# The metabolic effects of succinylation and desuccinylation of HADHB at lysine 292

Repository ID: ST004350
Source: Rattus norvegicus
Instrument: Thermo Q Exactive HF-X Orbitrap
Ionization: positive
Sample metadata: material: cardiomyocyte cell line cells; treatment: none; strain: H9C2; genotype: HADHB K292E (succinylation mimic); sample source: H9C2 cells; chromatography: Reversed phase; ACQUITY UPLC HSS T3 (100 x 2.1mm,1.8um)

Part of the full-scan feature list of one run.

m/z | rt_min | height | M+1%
181.122 | 5.01 | 2.9e6 | -
153.127 | 5.01 | 2.7e6 | -
560.245 | 5.01 | 2.2e6 | 37
480.182 | 5.01 | 1.6e6 | -
199.133 | 5.01 | 1.3e6 | -
241.178 | 5.01 | 1.1e6 | -
258.171 | 5.01 | 9.8e5 | -
221.115 | 5.01 | 8.6e5 | -
219.122 | 5.03 | 1.6e6 | -
101.060 | 5.05 | 1.1e7 | -
241.104 | 5.05 | 9.4e6 | 13
236.148 | 5.05 | 3.4e6 | -
123.049 | 5.05 | 1.1e6 | -
472.348 | 5.05 | 9.8e5 | -
181.028 | 5.06 | 8.2e6 | -
145.065 | 5.06 | 4.9e6 | -
163.075 | 5.06 | 4.1e6 | -
262.237 | 5.06 | 3.2e6 | -
901.465 | 5.06 | 1.1e6 | -
328.176 | 5.06 | 9.4e5 | -
167.993 | 5.07 | 7.9e6 | -
141.127 | 5.07 | 1.6e6 | -
135.117 | 5.07 | 1.4e6 | -
318.174 | 5.07 | 1.4e6 | -
229.144 | 5.07 | 1.3e6 | -
183.988 | 5.08 | 3.5e6 | -
303.084 | 5.08 | 1.1e6 | -
83.055 | 5.08 | 9.5e5 | -
359.237 | 5.08 | 8.2e5 | -
388.225 | 5.10 | 4.2e6 | 22
269.157 | 5.10 | 3.4e6 | -
128.143 | 5.10 | 3.2e6 | -
881.605 | 5.10 | 1.5e6 | -
398.274 | 5.10 | 1.5e6 | -
492.236 | 5.10 | 1.3e6 | -
244.227 | 5.10 | 8.6e5 | -
526.256 | 5.11 | 5.5e6 | 29
119.086 | 5.11 | 3.1e6 | -
350.159 | 5.11 | 2.9e6 | -
105.111 | 5.11 | 1.8e6 | -
